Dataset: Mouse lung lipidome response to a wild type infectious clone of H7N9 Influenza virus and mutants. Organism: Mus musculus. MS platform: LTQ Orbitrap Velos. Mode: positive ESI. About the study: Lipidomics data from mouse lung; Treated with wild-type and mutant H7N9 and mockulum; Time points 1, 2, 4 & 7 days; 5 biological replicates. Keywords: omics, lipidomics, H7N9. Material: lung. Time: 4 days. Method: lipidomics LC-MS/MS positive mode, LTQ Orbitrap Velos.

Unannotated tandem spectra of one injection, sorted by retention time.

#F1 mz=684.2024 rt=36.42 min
149.0451 | 506 / 167.0556 | 128 / 221.0844 | 407 / 225.0431 | 414 / 239.0947 | 233 / 264.2690 | 67 / 281.0515 | 149 / 285.0098 | 391 /
299.0621 | 202 / 324.9858 | 96 / 341.0181 | 565 / 355.0697 | 322 / 359.0290 | 1000 / 400.9843 | 127

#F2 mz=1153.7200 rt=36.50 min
684.6958 | 355 / 846.6605 | 334 / 962.5687 | 457 / 992.8983 | 272 / 1010.6466 | 594 / 1068.2930 | 518 / 1076.0588 | 294 / 1078.0839 | 307 /
1091.8121 | 241 / 1095.3950 | 341 / 1096.4617 | 708 / 1115.4026 | 244 / 1117.6870 | 443 / 1124.7548 | 1000

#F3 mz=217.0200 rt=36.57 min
111.1168 | 79 / 135.1185 | 156 / 147.1338 | 52 / 155.1141 | 583 / 157.1074 | 632 / 157.9868 | 140 / 161.0996 | 68 / 173.0288 | 1000 /
174.1504 | 100 / 175.0830 | 185 / 176.0069 | 726 / 185.1400 | 58 / 189.1339 | 66 / 199.2071 | 957

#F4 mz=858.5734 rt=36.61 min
184.0321 | 41 / 651.7335 | 68 / 663.4498 | 52 / 671.6512 | 134 / 672.6046 | 80 / 673.5702 | 1000 / 760.6654 | 42 / 771.6549 | 401 /
786.5582 | 37 / 798.3981 | 67 / 808.5968 | 81 / 822.6191 | 61 / 840.7037 | 237 / 841.6252 | 71

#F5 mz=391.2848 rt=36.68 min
113.0794 | 309 / 148.9504 | 870 / 167.0212 | 170 / 261.0818 | 164 / 279.0717 | 1000 / 373.3097 | 60

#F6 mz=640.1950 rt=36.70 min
281.0764 | 1000 / 296.9932 | 483 / 299.0170 | 267 / 355.1305 | 483 / 371.0533 | 697 / 455.4501 | 161 / 535.1161 | 442 / 576.5897 | 175 /
577.5348 | 228 / 583.3490 | 380 / 594.4041 | 169 / 595.1434 | 628 / 622.4507 | 321 / 623.6591 | 183

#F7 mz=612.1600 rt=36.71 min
149.0451 | 271 / 221.0841 | 325 / 223.0809 | 136 / 239.0944 | 157 / 281.0514 | 220 / 285.0099 | 303 / 287.0072 | 223 / 299.0615 | 246 /
301.0580 | 124 / 355.0703 | 679 / 356.0707 | 383 / 357.0678 | 1000 / 402.9836 | 110 / 420.9916 | 113

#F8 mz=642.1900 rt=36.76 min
281.0508 | 373 / 283.0658 | 259 / 297.0991 | 292 / 298.1942 | 221 / 299.0583 | 321 / 355.0298 | 190 / 355.9994 | 186 / 356.9942 | 194 /
371.1432 | 335 / 373.0988 | 536 / 579.2992 | 234 / 597.0450 | 1000 / 623.5487 | 359 / 624.3257 | 579

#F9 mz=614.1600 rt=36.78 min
280.9519 | 170 / 282.0047 | 77 / 283.0217 | 208 / 297.1498 | 128 / 299.0521 | 229 / 354.9554 | 73 / 356.1051 | 93 / 357.0800 | 280 /
358.0706 | 63 / 359.0677 | 123 / 371.0609 | 109 / 373.1535 | 211 / 596.3907 | 286 / 597.2301 | 1000

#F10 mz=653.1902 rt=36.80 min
184.0859 | 193 / 391.2326 | 179 / 447.1997 | 1000 / 468.4902 | 191 / 559.5315 | 195 / 589.6105 | 389 / 593.4958 | 383 / 595.3726 | 292 /
597.3615 | 299 / 607.7784 | 185 / 634.5748 | 365 / 635.4974 | 830 / 636.3607 | 363 / 637.1489 | 570

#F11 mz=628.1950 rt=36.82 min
264.3063 | 284 / 265.2685 | 571 / 269.2997 | 186 / 341.3156 | 1000 / 342.4003 | 304 / 447.5363 | 783 / 465.5337 | 397 / 565.3064 | 187 /
569.3225 | 203 / 583.4075 | 199 / 593.3423 | 193 / 609.6310 | 206 / 610.4562 | 546 / 611.4955 | 641

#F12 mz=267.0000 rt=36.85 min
123.0283 | 122 / 155.0684 | 99 / 165.0969 | 90 / 169.1192 | 256 / 183.1911 | 71 / 207.1600 | 97 / 209.1865 | 144 / 211.1301 | 365 /
221.1613 | 143 / 224.8774 | 212 / 231.1676 | 284 / 239.2347 | 90 / 248.2888 | 90 / 249.2020 | 1000

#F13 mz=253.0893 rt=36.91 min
111.1062 | 47 / 137.1144 | 36 / 150.9797 | 39 / 165.1841 | 33 / 168.9601 | 81 / 177.1496 | 57 / 193.0509 | 185 / 194.9869 | 856 /
197.1151 | 103 / 207.1483 | 136 / 209.0320 | 39 / 211.0389 | 906 / 217.1229 | 221 / 235.1551 | 1000

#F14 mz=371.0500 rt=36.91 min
116.9682 | 156 / 118.9837 | 21 / 159.0150 | 26 / 192.8975 | 23 / 195.0361 | 1000 / 268.9501 | 89 / 310.9973 | 103 / 329.0078 | 112 /
353.0440 | 43 / 371.0550 | 61

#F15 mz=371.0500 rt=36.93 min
129.0279 | 114 / 147.0078 | 138 / 194.9937 | 245 / 241.0417 | 156 / 259.1468 | 521 / 294.9632 | 124 / 311.0215 | 138 / 314.1797 | 71 /
315.2321 | 49 / 325.2504 | 43 / 329.0028 | 1000 / 353.2122 | 203 / 355.0422 | 990 / 355.9092 | 65

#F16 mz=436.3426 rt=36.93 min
93.8717 | 54 / 98.9842 | 336 / 100.1122 | 1000 / 149.0233 | 272 / 155.0900 | 48 / 175.9060 | 45 / 195.0331 | 53 / 211.9877 | 45 /
216.1520 | 52 / 222.1537 | 51 / 232.0190 | 41 / 251.0472 | 80 / 264.2694 | 131 / 324.2330 | 245

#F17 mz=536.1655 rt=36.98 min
147.0657 | 43 / 149.0449 | 690 / 167.0554 | 166 / 221.0841 | 136 / 223.0635 | 84 / 225.0428 | 69 / 239.0950 | 61 / 281.0513 | 739 /
299.0619 | 1000 / 326.9661 | 82 / 341.0176 | 83 / 344.9763 | 307 / 359.0285 | 123 / 415.0366 | 194

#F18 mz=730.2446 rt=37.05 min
206.9968 | 72 / 223.0662 | 108 / 280.9742 | 143 / 297.0168 | 185 / 355.0574 | 403 / 371.0534 | 531 / 429.0468 | 777 / 445.0437 | 1000 /
519.1533 | 184 / 589.5154 | 409 / 631.5922 | 51 / 651.0259 | 83 / 667.0144 | 392 / 712.5797 | 87

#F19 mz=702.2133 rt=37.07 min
355.1251 | 288 / 371.1365 | 179 / 429.1723 | 364 / 445.1540 | 925 / 507.0120 | 210 / 570.4622 | 162 / 614.6505 | 190 / 617.4316 | 173 /
626.6608 | 564 / 639.4791 | 221 / 644.6772 | 542 / 667.2626 | 546 / 684.3643 | 1000 / 685.4762 | 470

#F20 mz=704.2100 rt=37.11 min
373.0840 | 172 / 447.1176 | 422 / 519.4015 | 270 / 521.1594 | 206 / 563.5856 | 190 / 582.4956 | 169 / 641.5450 | 347 / 646.5702 | 317 /
659.6597 | 180 / 667.9724 | 322 / 669.0735 | 651 / 685.7188 | 405 / 686.5062 | 1000 / 687.6920 | 526

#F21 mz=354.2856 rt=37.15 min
103.0719 | 1000 / 175.0717 | 706 / 266.9900 | 100 / 309.1963 | 44 / 336.1308 | 83 / 337.2135 | 404

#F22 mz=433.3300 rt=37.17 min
98.9843 | 1000 / 149.0234 | 192 / 208.9531 | 235 / 210.9503 | 302 / 212.9474 | 52 / 239.0006 | 27 / 244.9976 | 77 / 313.2731 | 43 /
320.9195 | 69 / 322.9175 | 30 / 377.0910 | 55

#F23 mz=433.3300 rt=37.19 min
99.0536 | 141 / 127.0659 | 543 / 141.0451 | 614 / 210.9706 | 151 / 275.1161 | 730 / 289.1703 | 551 / 293.1195 | 879 / 307.1447 | 489 /
320.8915 | 1000 / 322.8657 | 837 / 335.1795 | 138 / 377.1086 | 317 / 388.2402 | 141 / 415.3424 | 279

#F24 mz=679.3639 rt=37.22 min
108.0354 | 57 / 184.0734 | 1000 / 185.0767 | 111 / 211.8958 | 67 / 245.9869 | 58 / 332.1594 | 62 / 474.8673 | 69 / 575.1461 | 131

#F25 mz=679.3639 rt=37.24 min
184.0420 | 468 / 507.4263 | 182 / 575.0840 | 522 / 604.1188 | 172 / 605.5001 | 210 / 616.6144 | 216 / 619.3905 | 471 / 621.5012 | 279 /
623.4435 | 194 / 634.6151 | 167 / 643.3643 | 162 / 660.6306 | 247 / 661.6187 | 1000 / 662.4307 | 528

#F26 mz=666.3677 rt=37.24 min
215.1432 | 29 / 223.0509 | 36 / 271.2056 | 65 / 279.1145 | 88 / 335.1772 | 87 / 433.1538 | 60 / 453.1234 | 71 / 509.1846 | 382 /
565.2475 | 124 / 621.3099 | 1000

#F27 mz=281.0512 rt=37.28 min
105.0378 | 40 / 109.1309 | 42 / 123.1277 | 51 / 153.1440 | 64 / 165.1501 | 70 / 169.0914 | 54 / 207.1895 | 59 / 221.1902 | 127 /
223.1080 | 63 / 225.0842 | 45 / 235.1741 | 100 / 245.2351 | 170 / 263.1759 | 1000 / 264.2464 | 100

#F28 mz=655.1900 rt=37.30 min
451.3661 | 229 / 549.8815 | 263 / 574.5381 | 211 / 591.6376 | 372 / 592.5437 | 193 / 596.8513 | 213 / 599.4260 | 617 / 609.3982 | 204 /
610.3719 | 380 / 614.1429 | 197 / 636.5419 | 246 / 637.5505 | 675 / 638.3112 | 1000 / 639.1623 | 700

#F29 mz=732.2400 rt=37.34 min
183.9650 | 605 / 355.1122 | 290 / 357.1106 | 496 / 371.0903 | 472 / 372.1221 | 397 / 373.1100 | 586 / 429.0454 | 428 / 430.1773 | 422 /
431.1432 | 784 / 445.1410 | 572 / 446.0843 | 530 / 447.1804 | 1000 / 669.1583 | 682 / 714.6030 | 347

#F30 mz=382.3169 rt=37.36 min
103.0755 | 1000 / 128.1237 | 45 / 254.0103 | 45 / 283.2228 | 44 / 364.3455 | 52 / 382.3188 | 97
